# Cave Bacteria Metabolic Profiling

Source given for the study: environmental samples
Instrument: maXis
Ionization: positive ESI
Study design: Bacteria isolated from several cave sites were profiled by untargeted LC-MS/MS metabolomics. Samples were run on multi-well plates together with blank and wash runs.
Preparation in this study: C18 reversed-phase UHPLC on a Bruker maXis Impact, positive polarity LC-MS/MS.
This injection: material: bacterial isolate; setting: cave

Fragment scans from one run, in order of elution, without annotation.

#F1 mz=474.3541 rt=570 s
> 159.1149 12
> 177.1668 13
> 186.1033 13
> 251.0492 41
> 307.1061 30
> 361.1919 21
> 362.1898 17
> 362.2303 22
> 363.1721 27
> 417.2513 14
> 419.2245 29
> 429.3690 30
> 472.3352 23
> 474.3535 100

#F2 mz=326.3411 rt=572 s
> 85.1000 15
> 107.0827 15
> 116.1083 14
> 119.0895 13
> 127.0739 14
> 133.1043 12
> 145.0980 13
> 211.2052 12
> 215.8920 12
> 251.1317 13
> 256.2593 14
> 284.2960 15
> 324.1522 14
> 326.3395 100

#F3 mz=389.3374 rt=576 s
> 87.0456 11
> 105.0295 11
> 110.1029 13
> 149.0215 54
> 184.8899 20
> 225.1413 10
> 289.2151 11
> 313.1763 13
> 343.2642 11
> 345.1910 11
> 345.2726 15
> 387.2336 26
> 387.2756 20
> 389.3359 100

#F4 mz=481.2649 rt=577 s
> 119.0874 7
> 123.1192 7
> 147.1179 7
> 149.1303 7
> 159.1167 6
> 172.0950 7
> 173.0164 7
> 227.1681 7
> 247.0315 7
> 437.3569 7
> 478.3629 9
> 479.2383 8
> 479.3659 7
> 481.2625 100

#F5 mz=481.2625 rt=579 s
> 122.9270 4
> 137.1371 5
> 172.0941 7
> 184.8878 6
> 186.0844 4
> 213.0756 5
> 254.1048 5
> 255.1007 4
> 319.1211 5
> 319.2596 7
> 438.3581 5
> 479.3678 5
> 479.4530 5
> 481.2603 100

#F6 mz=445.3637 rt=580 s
> 109.1060 16
> 117.9577 12
> 158.0786 12
> 169.1217 12
> 186.0871 12
> 216.1478 13
> 333.1130 14
> 386.2787 13
> 394.8189 14
> 401.3388 23
> 405.1711 12
> 431.3279 13
> 443.3446 33
> 445.3634 100

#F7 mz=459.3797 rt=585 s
> 109.0997 17
> 138.0503 14
> 172.0954 36
> 173.0991 16
> 184.8958 15
> 347.1670 17
> 359.2905 21
> 361.2827 14
> 415.3521 26
> 457.0269 14
> 457.3081 20
> 457.3585 27
> 457.4423 13
> 459.3777 100

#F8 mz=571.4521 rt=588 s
> 106.0730 4
> 151.0750 4
> 176.0626 4
> 184.9120 6
> 213.0714 9
> 240.1011 4
> 335.1367 4
> 336.2548 4
> 428.9819 4
> 454.7775 4
> 527.5032 4
> 569.3092 23
> 569.4368 11
> 571.4517 100

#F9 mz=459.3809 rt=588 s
> 52.0172 10
> 87.0436 13
> 109.0665 11
> 111.0392 10
> 136.0467 10
> 161.1322 10
> 243.0888 12
> 289.2082 10
> 321.2587 11
> 339.0747 11
> 415.4058 10
> 457.3050 27
> 457.3640 13
> 459.3785 100

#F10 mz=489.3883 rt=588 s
> 219.1713 12
> 225.1441 12
> 254.1015 12
> 287.1531 12
> 303.2030 12
> 365.1735 13
> 430.2798 13
> 443.3843 19
> 444.3855 13
> 487.1526 12
> 487.3624 27
> 487.4110 56
> 487.4993 13
> 489.3889 100

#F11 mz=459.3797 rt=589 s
> 111.1188 11
> 135.0423 9
> 163.1648 9
> 181.1204 10
> 195.1013 10
> 203.1429 8
> 259.1359 9
> 330.1662 9
> 393.2088 9
> 415.3535 11
> 457.2743 11
> 457.3152 13
> 457.3592 24
> 459.3799 100

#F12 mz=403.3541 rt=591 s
> 87.0642 12
> 109.1064 14
> 119.9589 13
> 123.0445 12
> 123.1167 11
> 194.1420 17
> 195.8686 11
> 233.0753 14
> 233.1299 10
> 284.2538 11
> 401.1560 11
> 401.2077 32
> 401.3299 22
> 403.3533 100

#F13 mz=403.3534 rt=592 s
> 87.1013 8
> 160.7970 10
> 181.1072 8
> 189.1339 9
> 191.1815 8
> 252.1789 8
> 339.2252 8
> 355.2270 13
> 387.3698 8
> 399.6685 8
> 401.2100 11
> 401.2394 11
> 401.3373 12
> 403.3532 100

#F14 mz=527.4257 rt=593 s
> 87.0438 6
> 91.0578 7
> 93.0700 7
> 110.1029 6
> 190.8995 7
> 273.7982 6
> 275.3035 6
> 361.2416 6
> 462.4361 6
> 483.3777 6
> 507.4547 6
> 525.2869 73
> 525.3976 8
> 527.4273 100

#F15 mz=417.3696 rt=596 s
> 94.0390 14
> 107.0848 16
> 145.1028 13
> 148.9828 13
> 149.0233 100
> 153.0974 15
> 259.2863 14
> 373.2287 14
> 414.2965 13
> 415.0940 13
> 415.2909 19
> 415.3283 18
> 415.3533 17
> 417.3719 59

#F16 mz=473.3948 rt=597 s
> 91.0558 9
> 97.0290 9
> 103.1212 9
> 111.0790 7
> 121.1023 8
> 149.1073 8
> 172.0963 10
> 223.1354 7
> 251.0452 13
> 307.1090 17
> 363.1698 14
> 471.3262 13
> 471.3835 12
> 473.3939 100

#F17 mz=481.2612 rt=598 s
> 95.0886 4
> 101.0645 4
> 151.1092 4
> 171.0089 4
> 173.0974 5
> 175.0775 5
> 211.1041 4
> 253.2245 5
> 299.2012 4
> 379.1777 4
> 417.4137 5
> 432.3812 6
> 479.2480 5
> 481.2595 100

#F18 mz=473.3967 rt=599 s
> 80.9507 16
> 141.0324 12
> 156.1152 12
> 173.1182 11
> 254.0966 14
> 288.2433 11
> 305.1618 11
> 307.1093 24
> 316.2246 12
> 429.3679 15
> 432.0257 11
> 471.3293 32
> 471.3792 26
> 473.3945 100

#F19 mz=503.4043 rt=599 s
> 117.0720 16
> 184.8919 13
> 330.2962 14
> 437.2348 20
> 455.3736 14
> 457.3961 67
> 458.4025 14
> 459.3835 21
> 500.3393 14
> 500.4063 17
> 501.3441 24
> 501.3788 31
> 501.4195 62
> 503.4041 100

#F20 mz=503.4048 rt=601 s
> 91.0577 17
> 153.0531 14
> 199.0303 16
> 216.9785 14
> 299.2606 15
> 315.2798 16
> 318.1523 15
> 337.2032 14
> 457.4048 31
> 463.1926 14
> 469.3779 16
> 501.3440 30
> 501.4272 56
> 503.4083 100

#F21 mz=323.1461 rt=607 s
> 151.1239 17
> 167.0134 27
> 172.0972 24
> 179.1009 17
> 213.1887 18
> 227.9853 20
> 230.0004 22
> 251.1310 21
> 260.0116 70
> 278.0193 85
> 290.0198 55
> 308.0323 78
> 321.2940 28
> 323.1476 100

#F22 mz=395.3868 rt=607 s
> 101.0606 5
> 107.0889 4
> 109.0645 4
> 134.0965 100
> 135.1020 12
> 137.1310 7
> 155.1456 5
> 197.1921 6
> 252.8451 5
> 253.1550 4
> 322.2571 21
> 323.2568 27
> 324.2606 10
> 393.2064 21

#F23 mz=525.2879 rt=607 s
> 176.0758 11
> 256.1272 7
> 294.1852 7
> 439.8575 6
> 449.1781 7
> 458.4049 6
> 465.9046 8
> 477.3621 6
> 522.5927 11
> 523.2562 9
> 523.3052 7
> 523.4047 9
> 523.6005 13
> 525.2868 100

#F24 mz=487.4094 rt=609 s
> 107.0848 8
> 109.1018 7
> 121.1045 7
> 172.1012 20
> 186.1169 8
> 217.0810 7
> 240.0734 7
> 325.2472 7
> 443.3801 12
> 443.4627 8
> 444.3903 9
> 485.3464 9
> 485.3931 14
> 487.4093 100

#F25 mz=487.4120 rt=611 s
> 85.0669 12
> 87.0474 15
> 111.1169 10
> 157.0131 10
> 172.0998 10
> 218.1190 11
> 222.1150 12
> 254.0793 12
> 275.3361 11
> 292.1192 11
> 443.3369 12
> 485.3501 13
> 485.3934 15
> 487.4084 100

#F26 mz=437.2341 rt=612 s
> 86.9529 9
> 95.0875 8
> 97.1026 9
> 139.0798 11
> 147.1104 9
> 186.1129 8
> 191.1786 8
> 203.0644 8
> 268.1177 8
> 296.1078 8
> 389.2613 9
> 422.2033 8
> 434.3356 10
> 437.2339 100

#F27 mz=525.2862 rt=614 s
> 87.0456 8
> 97.0995 6
> 172.1005 7
> 227.1500 7
> 229.2099 8
> 260.1417 7
> 366.2722 6
> 371.3762 7
> 474.3176 6
> 485.3687 7
> 522.5957 18
> 523.2697 11
> 523.3912 8
> 525.2873 100

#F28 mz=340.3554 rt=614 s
> 88.0783 11
> 94.0717 10
> 95.0828 11
> 100.0758 11
> 101.0646 9
> 107.0910 8
> 114.0527 9
> 116.9344 9
> 142.1216 9
> 172.1128 10
> 238.0817 9
> 277.2228 10
> 285.3027 14
> 340.3557 100

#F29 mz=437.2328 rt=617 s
> 97.0643 8
> 100.0739 7
> 155.1408 7
> 158.0824 7
> 163.0786 7
> 167.1809 7
> 167.9900 9
> 169.9941 7
> 180.1107 7
> 186.1141 10
> 199.0220 8
> 215.1292 7
> 268.1114 11
> 437.2357 100

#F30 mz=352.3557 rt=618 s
> 83.0840 8
> 86.0950 10
> 99.0445 10
> 119.9218 7
> 135.1154 8
> 138.1415 7
> 177.1639 8
> 220.0935 7
> 262.1880 8
> 271.2844 8
> 284.2898 16
> 295.1237 8
> 350.3085 8
> 352.3560 100

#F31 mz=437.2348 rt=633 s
> 81.0689 9
> 97.1035 9
> 103.9446 9
> 111.1190 9
> 148.9764 14
> 155.1409 9
> 186.1138 15
> 218.0870 8
> 268.1122 11
> 313.2856 10
> 361.3777 9
> 435.2087 8
> 435.3266 13
> 437.2332 100

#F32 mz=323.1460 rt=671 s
> 115.9647 18
> 153.9920 16
> 172.0966 23
> 173.1090 18
> 230.0008 18
> 233.8988 24
> 245.9971 18
> 248.0101 31
> 251.1228 26
> 260.0132 69
> 278.0230 48
> 290.0198 46
> 308.0341 63
> 323.1469 100

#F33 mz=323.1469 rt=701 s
> 87.0448 24
> 126.9747 16
> 172.0982 53
> 215.8888 22
> 220.8672 20
> 233.8952 25
> 243.8810 17
> 245.9904 21
> 251.1255 32
> 260.0107 58
> 278.0244 52
> 290.0195 40
> 308.0321 71
> 323.1472 100

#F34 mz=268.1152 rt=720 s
> 57.9736 12
> 87.0452 23
> 101.0605 100
> 112.0763 14
> 115.9672 14
> 155.9988 11
> 172.0984 30
> 183.1003 16
> 186.1103 59
> 187.1203 11
> 222.1263 17
> 229.1319 11
> 238.1219 18
> 240.0737 11

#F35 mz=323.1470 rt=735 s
> 115.9687 23
> 172.0966 51
> 184.9787 17
> 220.8691 20
> 233.8961 19
> 245.9947 24
> 251.1295 40
> 252.1260 29
> 254.0999 19
> 260.0114 33
> 278.0251 28
> 290.0230 23
> 308.0290 33
> 323.1453 100

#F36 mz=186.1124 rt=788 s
> 84.9458 11
> 87.0499 13
> 88.0463 11
> 98.9613 44
> 100.9563 14
> 101.0602 31
> 116.9718 88
> 117.9793 23
> 118.9672 53
> 119.9734 17
> 120.9668 18
> 126.9673 100
> 128.9611 33
> 129.9679 12

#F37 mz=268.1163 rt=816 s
> 87.0446 37
> 101.0369 11
> 101.0602 100
> 102.0605 10
> 112.0747 9
> 132.9873 10
> 155.0818 10
> 167.0863 10
> 172.0984 22
> 173.0951 10
> 183.0308 10
> 186.1144 36
> 187.1216 9
> 194.0955 10
